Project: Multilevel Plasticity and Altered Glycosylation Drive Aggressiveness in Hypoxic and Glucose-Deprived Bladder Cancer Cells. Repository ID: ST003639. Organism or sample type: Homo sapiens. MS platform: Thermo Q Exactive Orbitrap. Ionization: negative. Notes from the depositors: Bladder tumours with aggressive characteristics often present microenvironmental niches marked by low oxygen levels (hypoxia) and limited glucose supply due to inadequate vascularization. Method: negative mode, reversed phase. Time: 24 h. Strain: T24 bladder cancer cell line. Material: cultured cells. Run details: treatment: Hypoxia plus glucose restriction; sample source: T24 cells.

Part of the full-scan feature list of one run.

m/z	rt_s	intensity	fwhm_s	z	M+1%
285.0738	81	1.3e5	5	-	-
315.8344	81	8.6e4	42	-	-
579.0285	81	6.6e4	9	-	-
171.8885	83	2.0e5	45	-	-
195.7390	83	1.5e5	27	-	-
199.7306	83	8.7e4	21	-	-
169.8737	84	2.2e5	54	-	-
300.9033	84	1.0e5	27	-	-
269.8460	84	9.1e4	48	-	-
279.7675	84	8.4e4	21	-	-
298.7416	84	7.8e4	31	-	-
277.7706	84	7.1e4	21	-	-
205.7619	84	6.4e4	21	-	-
244.8248	84	6.2e4	17	-	-
207.7580	84	5.9e4	8	-	-
143.8831	85	2.8e5	40	-	-
171.8708	85	1.9e5	62	-	-
181.9471	85	1.8e5	41	-	-
181.9377	85	9.1e4	38	-	-
316.7335	85	6.5e4	20	-	-
215.9052	85	5.4e4	5	-	-
188.0459	87	1.8e5	6	-	-
213.8733	87	1.7e5	44	-	-
99.0078	87	7.9e4	26	-	-
276.0185	88	5.5e5	6	-	-
265.9897	88	4.6e5	6	-	-
267.8489	88	4.4e5	48	-	-
198.0747	88	3.8e5	6	-	-
282.0853	88	3.5e5	7	-	-
303.0509	88	2.7e5	5	-	-
260.0461	88	2.7e5	8	-	-
174.9775	88	2.6e5	7	-	-
255.9608	88	2.5e5	10	-	-
257.9579	88	1.8e5	6	-	-
250.0171	88	1.8e5	6	-	-
204.9937	88	1.5e5	9	-	-
275.0108	88	1.3e5	8	-	-
267.9869	88	1.3e5	8	-	-
241.8841	88	1.2e5	10	-	-
190.9430	88	1.2e5	5	-	-
